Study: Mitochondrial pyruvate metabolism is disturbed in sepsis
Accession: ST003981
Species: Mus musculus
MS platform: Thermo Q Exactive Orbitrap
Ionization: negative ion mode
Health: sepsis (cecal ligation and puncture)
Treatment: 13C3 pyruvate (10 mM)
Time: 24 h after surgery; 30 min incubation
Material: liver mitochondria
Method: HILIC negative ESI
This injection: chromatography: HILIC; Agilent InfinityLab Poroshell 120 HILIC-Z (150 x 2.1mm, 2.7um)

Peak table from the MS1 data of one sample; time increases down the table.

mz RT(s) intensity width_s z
235.108 576 1.2e6 16 -
272.088 576 9.9e5 14 -
134.895 577 1.1e6 61 -
360.121 577 8.0e5 12 -
432.046 578 6.1e5 34 -
138.067 579 5.9e6 15 -
169.012 580 3.2e6 43 1
213.038 580 8.5e5 43 -
183.027 580 5.0e5 45 -
90.019 581 1.4e7 7 -
300.047 581 8.1e5 23 -
541.306 581 5.4e5 15 -
122.025 582 5.8e6 49 -
162.893 582 1.5e6 60 -
166.018 582 1.4e6 14 -
143.991 582 1.2e6 46 -
171.986 582 7.2e5 33 -
214.181 582 7.2e5 42 -
197.006 582 7.1e5 36 -
158.893 582 5.6e5 58 -
75.009 582 1.2e7 74 -
101.024 582 1.1e7 66 1
119.035 582 7.5e6 93 -
115.040 582 3.8e6 53 -
145.051 582 3.0e6 87 -
113.024 582 2.6e6 91 -
99.926 582 2.2e6 64 -
131.944 582 1.1e6 62 -
100.004 582 7.1e5 132 -
131.035 583 3.9e6 101 -
132.923 583 2.0e6 63 -
171.030 583 1.0e6 62 -
161.914 583 1.2e6 43 -
130.944 584 9.0e6 63 -
100.934 584 5.7e6 63 -
101.934 584 6.7e5 58 -
94.981 585 4.5e6 49 -
108.996 585 1.1e6 19 -
117.919 585 5.7e5 55 -
288.119 586 3.4e6 14 1
192.988 586 1.8e6 12 -
89.015 586 1.2e6 3 -
352.156 586 9.2e5 29 -
220.983 586 5.4e5 12 -
142.048 587 5.2e5 11 -
105.038 588 3.5e6 15 -
160.061 588 1.1e6 26 -
304.033 588 5.6e5 17 -
113.926 589 9.9e5 62 -
216.048 590 1.7e6 10 -
170.043 590 6.3e5 10 -
377.227 590 5.9e5 9 -
172.022 591 1.2e7 8 1
200.016 591 4.9e6 9 -
147.057 591 3.1e6 16 -
223.993 591 2.9e6 9 -
174.996 591 2.8e6 10 -
149.064 591 1.6e6 16 -
209.977 591 1.3e6 13 -
150.067 591 1.2e6 17 -
147.977 591 8.9e5 13 -
188.017 591 7.4e5 12 -
173.052 591 7.3e5 8 -
254.024 591 7.2e5 10 -
158.006 591 4.8e5 9 -
349.231 591 8.1e5 13 -
352.206 591 7.3e5 11 -
213.078 591 5.2e5 12 -
285.029 592 8.1e5 9 -
432.134 593 1.9e6 11 -
365.154 593 6.6e5 13 -
267.975 593 5.6e5 13 -
265.980 593 1.5e6 12 -
266.978 593 1.1e6 11 -
151.071 593 9.0e5 17 -
186.006 594 2.1e6 11 -
187.995 594 1.4e6 38 -
297.982 594 9.6e5 11 -
316.033 594 2.0e6 11 -
130.051 594 1.5e6 22 -
202.011 595 2.4e6 12 -
205.959 595 4.9e5 13 -
265.139 595 6.6e5 17 -
202.023 596 2.2e6 50 -
296.984 596 1.2e6 15 -
364.241 596 5.9e5 20 -
298.980 596 5.1e5 13 -
380.237 598 7.1e6 20 1
327.989 598 1.0e6 21 -
219.000 598 7.6e5 50 -
432.269 598 6.1e5 13 -
328.987 599 1.1e6 34 -
108.029 599 1.3e7 5 -
212.075 599 5.3e6 2 1
147.030 599 5.4e5 2 -
212.075 603 5.1e6 3 -
89.025 603 4.2e6 23 -
212.075 605 5.6e6 6 1
181.045 605 5.1e6 9 -
145.051 608 2.8e6 8 -
115.921 610 5.0e6 2 -
199.055 611 9.9e6 15 -
181.045 611 7.8e6 6 -
119.035 611 6.4e6 25 -
161.045 611 5.4e6 178 -
101.024 611 5.2e6 8 -
217.065 611 4.2e6 9 -
133.051 611 3.6e6 195 -
198.052 611 5.1e5 21 -
131.035 611 3.6e6 11 -
144.006 611 7.7e5 18 -
180.041 611 4.9e5 16 -
89.996 612 1.4e6 3 -
90.010 612 1.4e6 2 -
212.075 613 5.4e6 7 -
116.929 613 4.8e6 3 -
145.051 613 2.7e6 6 -
231.081 613 2.0e6 12 -
221.037 613 1.0e6 22 -
398.248 613 8.7e5 23 -
107.026 613 8.3e5 25 -
259.021 613 5.6e5 15 -
115.921 614 4.9e6 7 -
138.067 614 3.5e6 5 -
273.037 614 6.2e5 17 -
103.040 615 5.8e6 3 -
231.081 616 2.0e6 13 -
217.065 617 4.2e6 11 -
122.025 617 3.9e6 13 -
169.062 617 8.5e5 187 -
184.007 617 4.7e5 127 -
189.944 617 1.1e6 28 -
213.078 617 5.7e5 11 -
252.071 618 7.1e5 28 -
239.047 618 5.6e5 15 -
122.045 618 4.7e6 22 -
221.970 618 6.5e5 19 -
270.081 619 8.0e5 50 -
115.921 621 4.7e6 4 -
122.045 622 4.1e6 13 -
662.101 622 1.3e6 15 1
138.067 624 1.1e7 7 -
213.078 627 6.7e5 6 -
161.045 627 4.9e6 17 -
146.966 627 1.8e6 18 -
89.996 627 1.0e6 3 -
204.087 629 4.6e6 26 -
340.116 630 8.0e5 15 -
404.103 630 4.7e5 38 -
322.043 631 5.3e5 23 -
137.064 631 8.4e5 13 -
205.031 631 5.8e5 15 -
147.030 631 4.9e5 3 -
172.022 632 4.6e6 5 -
313.098 632 5.9e5 11 -
213.078 633 5.7e5 10 -
368.147 635 1.1e6 11 1
115.921 635 1.4e7 12 -
87.009 635 1.4e7 7 -
116.928 635 1.1e7 14 -
172.022 636 7.8e6 4 -
316.033 636 2.0e6 13 -
277.122 636 8.0e5 14 -
349.159 636 4.8e5 17 -
89.016 637 1.1e7 9 -
229.011 637 4.7e6 24 1
90.028 637 4.9e5 8 -
116.929 637 1.4e7 2 -
265.139 637 9.4e5 20 -
349.232 637 4.8e5 20 -
266.978 637 4.7e5 15 -
90.020 638 2.7e6 5 -
186.006 638 1.8e6 19 -
265.980 638 6.7e5 18 -
432.134 638 1.5e6 17 -
249.144 638 5.3e5 23 -
116.929 639 1.4e7 2 -
285.029 640 7.1e5 13 -
352.206 640 6.4e5 17 -
103.040 640 1.6e7 12 -
141.017 640 1.4e7 7 -
90.020 641 1.5e6 17 -
172.022 642 1.1e7 20 1
119.035 642 6.4e6 120 -
174.996 642 3.2e6 22 -
216.048 642 1.5e6 21 -
200.017 642 5.4e6 27 1
188.017 642 5.8e5 17 -
170.043 643 5.0e5 22 -
147.030 646 5.1e5 16 -
96.970 646 5.2e6 82 -
234.975 646 2.6e6 50 -
236.971 647 9.9e5 45 -
201.025 647 9.4e5 61 -
146.046 647 9.0e5 81 -
254.024 647 7.3e5 24 -
208.065 647 6.8e5 73 -
193.082 647 5.8e5 113 -
78.959 648 1.0e6 68 -
235.973 649 1.7e6 49 -
161.914 652 1.2e6 51 -
147.030 652 6.0e5 12 -
185.043 654 1.9e6 68 -
162.893 654 1.2e6 196 -
75.009 655 9.4e6 121 -
197.006 655 1.4e6 39 -
104.043 655 1.0e6 77 -
156.895 655 6.6e5 152 -
171.986 656 1.0e6 33 -
143.991 656 1.0e6 51 -
204.904 656 5.0e5 87 -
133.060 657 4.6e5 17 -
159.894 657 7.3e5 166 -
151.071 658 3.4e6 17 -
148.061 658 1.6e6 17 -
150.067 658 1.3e6 19 -
149.064 658 1.3e6 18 -
72.993 658 9.9e5 121 -
401.129 659 1.4e6 84 -
145.062 659 8.1e5 98 -
171.030 660 4.9e5 99 -
318.227 660 1.3e6 85 -
101.024 661 1.3e7 28 -
136.061 661 5.4e5 16 -
169.012 664 4.1e6 54 -
101.024 665 1.5e7 4 -
136.052 665 1.7e6 16 -
91.059 665 1.3e6 16 -
205.071 665 1.2e6 106 -
89.043 665 1.9e6 16 -
89.024 670 6.4e6 119 -
122.025 670 4.7e6 193 -
130.051 670 5.9e5 128 -
155.035 670 5.6e5 37 -
405.030 670 5.1e5 18 -
341.107 672 6.9e5 84 -
158.893 674 4.8e5 24 -
245.113 678 2.3e6 38 -
142.020 678 1.2e6 133 -
160.893 678 7.8e5 185 -
204.087 679 1.5e7 38 -
117.929 679 2.9e6 150 -
147.030 679 5.7e5 31 -
240.870 679 5.3e5 102 -
260.022 679 7.2e5 15 -
293.150 680 4.9e5 20 -
194.095 681 7.3e5 66 -
86.061 681 6.4e5 90 -
88.004 682 6.3e5 80 -
176.909 682 5.0e5 321 -
127.001 683 1.9e6 104 -
302.232 683 1.0e6 147 -
188.093 683 2.2e6 139 -
205.091 683 1.2e6 34 -
362.049 686 1.7e6 17 -
139.040 686 5.1e5 90 -
156.001 687 4.6e5 147 -
155.035 687 5.0e5 7 -
155.002 689 8.7e6 93 -
234.134 689 1.6e6 100 -
347.038 690 1.6e6 20 -
158.046 690 9.9e5 140 -
100.040 692 4.8e5 197 -
114.934 693 1.2e6 140 -
87.045 693 1.5e7 21 -
300.126 693 6.6e5 79 -
166.087 694 2.9e6 1086 -
142.051 694 1.7e6 99 -
223.019 694 1.1e6 94 -
118.927 694 7.4e5 140 -
99.009 695 2.7e6 40 1
213.038 695 7.0e5 62 -
156.067 696 1.3e6 59 -
229.155 696 7.8e6 29 -
154.947 696 6.6e5 80 -
130.944 698 1.2e7 63 -
100.934 698 8.4e6 68 -
230.158 698 8.6e5 27 -
166.062 698 4.7e5 16 -
203.056 698 2.8e6 66 -
155.035 702 6.7e5 6 -
155.035 705 7.7e5 27 -
147.030 705 5.8e5 18 -
117.056 706 6.7e6 89 1
114.020 706 7.0e5 155 -
130.944 708 1.2e7 3 1
160.062 708 1.2e6 77 -
212.075 708 8.9e6 91 -
172.958 708 3.5e6 90 -
200.165 708 1.9e6 89 -
211.022 708 5.4e5 54 -
352.156 709 5.4e6 105 -
259.129 709 4.1e6 21 1
233.102 709 5.2e5 61 -
141.019 709 5.4e5 29 -
214.032 711 5.9e5 38 -
147.030 711 5.2e5 10 -
184.061 712 3.5e6 33 -
183.027 714 3.6e6 66 -
232.978 715 5.6e5 80 -
103.040 717 1.4e7 66 -
129.056 717 5.7e6 11 -
116.035 717 9.4e5 116 -
89.015 717 7.6e5 9 -
300.105 717 5.9e5 18 -
141.019 717 5.3e5 10 -
185.045 719 8.9e5 113 -
87.009 720 1.5e7 72 -
129.056 722 6.9e6 7 1
123.045 722 6.6e5 82 -
126.056 722 4.8e5 111 -
111.045 723 5.4e5 81 -
103.031 724 1.3e6 17 -
105.038 724 1.1e6 17 -
390.230 725 8.8e5 39 -
353.160 725 6.7e5 103 -
261.127 726 1.8e6 24 -
147.030 726 5.1e5 11 -
171.066 730 2.5e6 139 -
195.060 730 7.9e5 16 -
280.158 733 5.7e5 40 -
89.015 734 6.3e5 57 -
212.075 737 1.1e7 25 -
116.921 737 3.5e6 433 -
220.082 737 1.3e6 42 -
225.038 737 5.7e5 25 -
187.061 738 2.9e6 70 -
234.098 738 2.4e6 44 -
114.092 738 2.1e6 63 -
169.051 738 1.6e6 116 1
99.045 738 1.1e6 80 -
99.926 739 2.6e6 435 -
189.077 739 1.6e6 72 -
268.095 739 4.7e5 35 -
130.944 741 1.3e7 20 -
445.980 743 4.7e5 17 -
715.100 745 7.1e5 17 -
212.075 745 1.1e7 5 -
693.118 745 4.4e6 14 1
444.032 745 4.9e5 20 -
347.051 746 1.0e6 16 -
147.066 746 1.7e6 73 -
428.058 747 1.8e6 26 -
218.139 747 7.2e6 148 1
147.030 747 6.8e5 20 -
212.075 749 1.2e7 7 -
130.944 750 1.2e7 28 -
163.034 750 4.7e5 37 -
230.103 752 4.7e5 107 -
227.041 753 5.7e5 113 -
154.015 754 2.7e6 33 -
181.051 754 1.4e6 16 1
186.077 754 1.4e6 143 1
147.030 754 5.7e5 6 -
212.075 756 1.1e7 5 -
211.066 758 1.2e6 18 -
113.022 758 7.9e5 106 -
147.030 760 6.4e5 5 -
155.002 760 7.4e6 29 -
212.075 761 1.3e7 5 -
113.024 761 4.6e6 157 -
170.082 761 2.8e6 187 -
168.067 761 1.0e6 232 -
157.051 761 9.3e5 160 -
138.056 761 7.1e5 18 -
112.040 761 5.2e5 127 -
186.973 763 6.8e5 32 -
228.087 763 5.2e5 46 -
210.077 765 5.3e5 30 -
198.077 766 8.3e5 59 -
87.046 767 1.1e6 9 -
155.002 767 7.3e6 51 -
144.067 767 2.3e6 164 1
150.076 767 1.0e6 17 -
212.075 769 1.3e7 6 -
169.048 770 2.4e6 51 -
147.030 770 8.1e5 10 -
432.046 772 9.8e5 65 -
230.175 772 6.9e5 210 -
116.928 774 1.5e7 4 -
141.056 774 2.7e6 140 -
147.030 774 9.3e5 7 -
117.019 775 5.1e6 27 -
158.082 775 2.6e6 111 -
304.096 775 5.6e5 16 -
139.040 775 5.1e5 82 -
212.075 775 1.3e7 5 -
245.113 775 5.5e5 17 -
129.056 776 5.2e6 56 -
242.139 776 2.4e6 93 -
302.159 776 7.4e5 91 -
259.129 776 5.2e5 18 -
322.043 779 7.5e5 15 -
212.075 780 1.3e7 6 -
161.046 780 6.2e6 154 -
156.103 780 3.9e6 209 -
379.116 781 5.4e5 25 -
116.929 781 1.4e7 4 -
379.121 781 1.3e6 12 -
612.350 782 6.6e5 27 -
